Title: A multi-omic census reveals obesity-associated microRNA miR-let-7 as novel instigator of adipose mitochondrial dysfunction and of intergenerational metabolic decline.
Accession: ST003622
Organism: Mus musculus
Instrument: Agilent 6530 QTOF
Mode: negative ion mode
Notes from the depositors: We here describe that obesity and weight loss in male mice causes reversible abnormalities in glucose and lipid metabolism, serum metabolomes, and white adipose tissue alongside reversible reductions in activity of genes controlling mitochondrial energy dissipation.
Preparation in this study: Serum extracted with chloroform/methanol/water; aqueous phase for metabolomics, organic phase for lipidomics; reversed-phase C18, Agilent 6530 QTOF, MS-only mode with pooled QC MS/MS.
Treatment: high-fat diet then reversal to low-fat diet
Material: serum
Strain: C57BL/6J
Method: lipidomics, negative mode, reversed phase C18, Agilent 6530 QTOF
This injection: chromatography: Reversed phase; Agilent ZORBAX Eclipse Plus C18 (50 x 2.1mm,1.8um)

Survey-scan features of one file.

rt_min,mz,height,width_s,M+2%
1.02,353.215,2.0e3,2,-
1.02,599.353,1.6e3,8,-
1.02,451.270,1.5e3,9,-
1.02,138.023,1.4e3,4,-
1.02,690.425,1.3e3,7,-
1.02,762.439,1.2e3,5,-
1.03,224.024,2.4e3,11,-
1.03,564.329,2.3e3,11,-
1.03,203.030,1.4e3,17,-
1.03,506.275,1.4e3,5,-
1.04,558.288,2.9e3,8,-
1.04,292.026,2.3e3,5,-
1.04,185.154,2.0e3,10,-
1.04,647.349,1.1e3,6,-
1.05,1203.680,1.8e3,9,-
1.05,709.357,1.6e3,7,-
1.05,743.355,1.6e3,6,-
1.05,490.277,1.4e3,9,-
1.05,1261.679,1.2e3,10,-
1.05,129.055,1.1e3,13,-
1.05,459.254,1.1e3,5,-
1.05,656.342,1.1e3,4,-
1.05,133.034,1.1e3,4,-
1.06,1179.680,2.5e3,8,-
1.06,425.235,2.5e3,5,-
1.06,818.336,1.8e3,11,-
1.06,135.031,1.6e3,18,-
1.06,473.280,1.1e3,6,-
1.06,689.433,1.9e3,7,-
1.06,527.306,1.3e3,5,-
1.06,1019.609,1.3e3,10,-
1.06,397.232,1.2e3,7,-
1.06,1641.007,1.1e3,4,-
1.07,737.342,2.2e3,11,-
1.07,608.350,2.1e3,4,-
1.07,299.256,1.9e3,4,-
1.07,718.408,1.9e3,5,-
1.07,601.338,1.5e3,5,-
1.07,800.420,1.5e3,5,-
1.07,656.333,1.3e3,2,-
1.07,287.993,1.2e3,5,-
1.07,183.006,1.2e3,6,-
1.07,633.350,1.2e3,4,-
1.07,774.441,1.1e3,7,-
1.08,760.336,2.8e3,10,-
1.08,662.360,2.3e3,11,-
1.08,645.406,2.0e3,8,-
1.08,1169.676,1.6e3,6,-
1.08,337.227,1.5e3,5,-
1.08,1043.609,1.4e3,6,-
1.08,1227.679,1.1e3,8,-
1.09,708.350,3.1e3,10,-
1.09,584.332,2.0e3,3,-
1.09,212.100,1.5e3,28,-
1.09,1147.683,1.3e3,8,-
1.09,128.034,1.2e3,24,-
1.10,369.208,3.0e3,4,-
1.10,529.316,2.8e3,4,-
1.10,483.242,1.7e3,2,-
1.10,202.034,1.3e3,13,-
1.10,569.325,1.2e3,5,-
1.10,589.350,1.1e3,5,-
1.11,351.215,2.6e3,9,-
1.11,321.218,2.1e3,4,-
1.11,730.415,1.7e3,8,-
1.11,311.166,1.3e3,10,-
1.11,280.159,1.3e3,5,-
1.12,155.002,2.8e3,23,-
1.12,674.393,2.4e3,7,-
1.12,294.182,2.3e3,15,-
1.12,195.084,2.3e3,12,-
1.12,756.396,2.1e3,7,-
1.12,353.207,1.9e3,3,-
1.12,121.032,1.9e3,39,-
1.12,583.296,1.7e3,7,-
1.12,431.212,1.4e3,5,-
1.13,309.176,2.7e3,25,-
1.13,283.031,2.3e3,10,-
1.13,607.289,2.0e3,4,-
1.13,421.157,1.9e3,5,-
1.13,352.213,1.8e3,31,-
1.13,375.191,1.8e3,5,-
1.13,159.979,1.4e3,23,-
1.13,422.139,1.1e3,7,-
1.14,511.307,1.7e3,7,-
1.14,161.047,1.2e3,19,-
1.14,381.239,1.1e3,3,-
1.15,686.378,2.2e3,9,-
1.15,1155.674,1.3e3,8,-
1.15,133.035,1.2e3,2,-
1.16,217.121,2.1e3,7,-
1.16,599.332,1.8e3,7,-
1.16,335.208,1.2e3,6,-
1.16,269.088,1.9e3,2,-
1.16,240.976,1.9e3,31,-
1.16,387.181,1.7e3,5,-
1.16,519.280,1.7e3,5,-
1.16,612.316,1.6e3,4,-
1.16,431.222,1.1e3,2,-
1.17,601.376,2.3e3,8,-
1.17,532.303,2.1e3,3,-
1.18,1207.665,2.3e3,5,-
1.18,586.350,1.5e3,2,-
1.18,1627.011,1.5e3,5,-
1.18,217.163,1.3e3,4,-
1.19,236.973,2.0e3,21,-
1.19,241.216,1.7e3,38,-
1.19,239.128,1.1e3,7,-
1.19,734.324,1.1e3,9,-
1.20,1213.684,2.6e3,7,33
1.20,592.303,1.3e3,4,-
1.20,652.331,1.3e3,7,-
1.20,566.337,1.3e3,3,-
1.20,447.206,1.2e3,14,-
1.20,753.189,1.1e3,11,-
1.20,435.251,1.6e3,10,-
1.20,541.335,1.3e3,5,-
1.20,1628.016,1.2e3,5,-
1.20,762.444,1.2e3,9,-
1.21,502.294,3.0e3,7,-
1.21,531.335,2.9e3,4,-
1.21,475.227,2.1e3,9,-
1.21,532.311,1.8e3,7,-
1.21,1571.018,1.7e3,5,37
1.21,1100.697,1.5e3,9,-
1.21,467.282,1.5e3,6,-
1.21,183.005,1.2e3,3,-
1.21,314.978,1.1e3,4,-
1.22,794.340,2.4e3,11,-
1.22,303.000,1.7e3,32,-
1.22,612.325,1.3e3,6,-
1.22,761.448,1.2e3,7,-
1.23,319.227,2.2e3,7,-
1.23,1157.695,1.7e3,10,-
1.24,197.049,2.2e3,44,-
1.24,634.342,1.2e3,4,-
1.25,668.342,3.2e3,6,-
1.25,876.341,1.4e3,11,-
1.25,415.232,1.2e3,7,-
1.25,795.340,1.2e3,5,-
1.25,947.609,1.7e3,4,-
1.25,441.266,1.7e3,6,-
1.25,431.232,1.6e3,4,-
1.25,294.179,1.4e3,18,-
1.25,203.029,1.2e3,2,-
1.26,113.072,3.1e3,8,-
1.26,235.169,2.7e3,6,-
1.26,101.005,1.5e3,4,-
1.26,616.288,1.2e3,5,-
1.27,295.226,3.1e3,12,-
1.27,300.009,1.7e3,18,-
1.27,337.230,1.6e3,9,-
1.27,413.273,1.2e3,6,-
1.28,375.180,1.5e3,9,-
1.28,219.003,1.5e3,18,-
1.28,397.238,1.4e3,4,-
1.28,1158.698,1.2e3,10,-
1.28,239.124,1.2e3,8,-
1.28,287.993,1.1e3,7,-
1.29,377.229,1.3e3,9,-
1.29,159.976,1.2e3,7,-
1.29,345.244,1.1e3,5,-
1.29,512.325,1.1e3,7,-
1.30,155.003,2.1e3,20,-
1.30,309.175,2.0e3,6,-
1.30,247.169,1.8e3,7,-
1.30,397.234,1.5e3,6,-
1.30,221.022,2.1e3,6,-
1.30,565.181,1.3e3,6,-
1.30,387.191,1.3e3,5,-
1.31,239.060,2.1e3,6,-
1.31,283.035,2.0e3,34,-
1.31,717.421,1.6e3,11,-
1.31,267.091,1.5e3,8,-
1.31,306.174,1.3e3,11,-
1.32,526.296,1.9e3,13,-
1.32,365.264,1.4e3,6,-
1.33,543.327,2.5e3,7,-
1.33,211.169,2.3e3,7,-
1.33,239.063,2.2e3,6,-
1.33,558.329,1.8e3,3,-
1.33,598.369,1.7e3,7,-
1.33,902.356,1.6e3,9,-
1.33,101.001,1.4e3,6,-
1.33,179.013,1.3e3,11,-
1.34,363.175,2.4e3,6,-
1.34,1183.711,2.3e3,6,22
1.34,566.344,1.6e3,11,-
1.34,1265.712,1.4e3,6,-
1.34,417.242,1.2e3,4,-
1.34,638.334,1.2e3,6,-
1.35,634.332,2.5e3,7,-
1.35,224.025,2.5e3,62,-
1.35,820.354,2.3e3,10,-
1.35,827.380,1.1e3,8,-
1.36,514.322,1.4e3,10,-
1.36,674.397,1.1e3,12,-
1.37,367.230,2.8e3,8,-
1.37,217.121,2.2e3,15,-
1.37,381.254,1.3e3,15,-
1.37,908.371,1.2e3,12,-
1.37,255.011,1.1e3,35,-
1.38,569.348,1.7e3,7,-
1.38,640.376,1.4e3,12,-
1.38,361.187,1.1e3,4,-
1.39,826.370,2.2e3,10,-
1.40,292.032,2.0e3,13,-
1.40,337.234,1.4e3,7,-
1.40,195.082,1.3e3,7,-
1.40,96.968,1.2e3,34,-
1.40,314.978,1.2e3,23,-
1.41,673.395,1.8e3,10,-
1.41,373.010,1.4e3,11,-
1.42,415.305,1.9e3,42,-
1.43,358.999,1.3e3,10,-
1.43,491.286,1.1e3,4,-
1.44,113.071,3.0e3,10,-
1.44,629.192,1.1e3,8,-
1.45,292.025,1.8e3,6,-
1.45,629.367,2.4e3,25,-
1.45,221.019,2.0e3,12,-
1.46,425.270,2.2e3,14,-
1.46,101.004,1.7e3,6,-
1.46,538.342,1.2e3,3,-
1.47,454.265,2.2e3,6,-
1.47,282.252,1.4e3,26,-
1.48,233.029,2.0e3,4,-
1.48,209.006,1.1e3,4,-
1.49,536.264,2.0e3,7,-
1.49,373.010,1.5e3,21,-
1.49,337.228,1.2e3,4,-
1.49,401.134,1.9e3,11,-
1.49,630.373,1.8e3,15,-
1.49,422.139,1.3e3,9,-
1.53,202.032,1.2e3,7,-
1.53,311.170,1.2e3,19,-
1.54,389.193,2.8e3,7,-
1.54,309.175,2.3e3,10,-
1.54,500.173,1.1e3,17,-
1.54,511.362,2.7e3,6,-
1.54,337.220,1.3e3,5,-
1.54,475.282,1.2e3,4,-
1.54,471.197,1.1e3,11,-
1.55,387.272,3.1e3,6,-
1.55,389.289,2.4e3,50,-
1.55,456.995,1.7e3,20,-
1.55,441.251,1.1e3,9,-
1.56,371.221,1.5e3,7,-
1.56,656.884,1.2e3,20,-
1.57,219.004,1.5e3,42,-
1.58,146.972,1.5e3,10,-
1.59,374.993,2.4e3,120,-
1.59,436.280,1.2e3,7,-
1.59,455.281,1.1e3,5,-
1.59,159.977,2.0e3,25,-
1.60,101.002,1.7e3,12,-
1.62,309.176,2.7e3,19,-
1.62,331.189,2.6e3,6,-
1.62,217.122,2.4e3,44,-
1.62,203.030,1.2e3,12,-
1.63,566.380,1.8e3,8,-
1.64,359.000,1.2e3,7,-
1.64,255.014,1.1e3,6,-
1.64,585.344,2.4e3,15,-
1.64,130.945,1.2e3,20,-
1.64,300.007,1.1e3,3,-
1.65,213.184,1.7e3,4,-
1.65,621.000,1.5e3,27,-
1.65,382.292,1.3e3,6,-
1.66,379.244,1.3e3,11,-
1.68,594.373,1.1e3,12,-
1.69,197.963,2.1e3,18,-
1.69,541.319,2.0e3,14,-
1.69,584.380,1.7e3,5,-
1.69,665.385,1.1e3,5,-
1.72,456.995,1.9e3,53,-
1.72,340.128,1.4e3,5,-
1.73,397.227,1.7e3,29,-
1.74,113.072,2.8e3,7,-
1.74,422.145,1.5e3,6,-
1.75,423.269,1.8e3,6,-
1.75,241.217,1.2e3,4,-
1.76,146.975,1.5e3,5,-
1.76,337.227,1.2e3,2,-
1.77,423.149,1.8e3,24,-
1.77,155.003,1.8e3,7,-
1.78,221.015,2.1e3,8,-
1.78,300.010,1.6e3,15,-
1.78,132.868,1.5e3,27,-
1.78,391.204,1.2e3,4,-
1.78,359.000,1.1e3,11,-
1.79,401.135,1.9e3,41,-
1.81,155.005,1.6e3,3,-
1.81,277.182,1.1e3,5,-
1.82,417.323,1.1e3,7,-
1.82,764.436,1.1e3,7,-
1.83,904.372,2.0e3,10,-
1.83,910.390,1.8e3,10,-
1.83,121.030,1.6e3,9,-
1.83,352.211,1.3e3,16,-
1.83,501.262,1.2e3,10,-
1.83,253.141,1.1e3,8,-
1.83,335.035,1.6e3,32,-
1.83,171.134,1.4e3,32,-
1.83,497.291,1.4e3,14,-
1.83,375.176,1.4e3,13,-
1.83,620.330,1.1e3,10,-
1.84,822.370,2.8e3,10,-
1.84,358.295,2.7e3,6,-
1.84,636.349,2.4e3,8,-
1.84,195.085,1.8e3,18,-
1.84,172.032,1.5e3,12,-
1.84,762.355,1.4e3,6,-
1.84,209.004,1.4e3,48,-
1.84,560.332,1.3e3,10,-
1.84,568.361,1.3e3,5,-
1.85,1187.741,2.6e3,6,29
1.85,232.975,2.6e3,52,-
1.85,642.395,2.2e3,5,-
1.85,568.356,1.4e3,10,-
1.85,249.975,1.2e3,3,-
1.86,301.005,2.6e3,11,-
1.86,415.305,2.1e3,44,-
1.86,292.028,2.0e3,6,-
1.86,1269.744,1.9e3,6,29
1.86,612.386,1.4e3,7,-
1.86,302.999,1.4e3,10,-
1.86,463.285,1.2e3,12,-
1.86,220.084,1.1e3,7,-
1.87,558.332,3.1e3,10,-
1.87,828.387,2.9e3,12,18
1.87,556.329,1.7e3,16,-
1.87,905.373,1.1e3,11,-
1.87,541.316,1.1e3,2,-
1.88,475.211,2.4e3,28,-
1.88,277.186,1.4e3,15,-
1.88,419.253,1.4e3,6,-
1.88,179.013,1.3e3,10,-
1.88,637.355,1.1e3,8,-
1.88,221.023,2.5e3,10,-
1.88,389.281,2.4e3,5,-
1.88,300.007,1.6e3,10,-
1.88,269.087,1.4e3,10,-
1.88,823.368,1.2e3,8,-
1.88,240.978,1.2e3,9,-
1.89,643.388,1.5e3,11,-
1.89,388.029,1.2e3,34,-
1.89,202.033,1.1e3,8,-
1.90,179.056,2.3e3,37,-
1.90,437.289,2.1e3,6,-
1.91,225.004,2.9e3,49,-
1.91,306.027,2.0e3,26,-
1.91,353.207,1.1e3,4,-
1.92,333.204,2.0e3,7,-
1.92,461.293,1.4e3,7,-
1.92,430.157,1.3e3,47,-
1.92,212.100,1.2e3,12,-
1.93,708.486,1.4e3,8,-
1.93,297.085,1.2e3,12,-
1.93,239.200,2.5e3,10,-
1.93,500.177,1.1e3,23,-
1.94,511.363,1.6e3,7,-
1.94,482.150,1.3e3,27,-
1.94,101.020,1.2e3,3,-
1.94,203.033,1.2e3,3,-
1.96,299.203,1.4e3,8,-
1.97,309.177,1.8e3,3,-
1.98,562.312,3.0e3,7,-
1.98,422.135,2.0e3,14,-
1.98,373.011,1.6e3,32,-
1.98,300.010,1.4e3,5,-
1.99,340.125,1.9e3,32,-
1.99,240.976,1.1e3,19,-
2.00,158.938,1.8e3,60,-
2.00,301.003,1.4e3,3,-
2.01,256.234,1.4e3,4,-
2.01,195.085,1.3e3,7,-
2.01,421.257,1.1e3,9,-
2.02,221.017,1.9e3,10,-
2.02,138.020,1.5e3,68,-
2.03,155.004,1.7e3,7,-
2.04,500.178,1.1e3,5,-
2.04,334.076,1.1e3,32,-
2.05,422.141,1.5e3,9,-
2.05,202.026,1.3e3,4,-
2.05,500.173,1.2e3,6,-
2.05,337.224,1.1e3,6,-
2.07,423.146,1.5e3,26,-
2.07,239.060,1.4e3,6,-
2.07,431.175,1.1e3,11,-
2.08,291.203,1.7e3,3,-
2.08,543.299,1.4e3,7,-
2.08,377.087,1.3e3,4,-
2.10,549.197,1.9e3,7,-
2.10,631.200,1.8e3,8,-
2.11,219.004,1.6e3,15,-
2.11,401.139,1.4e3,5,-
2.11,637.217,1.2e3,7,-
2.11,477.390,1.2e3,3,-
2.12,363.176,2.6e3,7,-
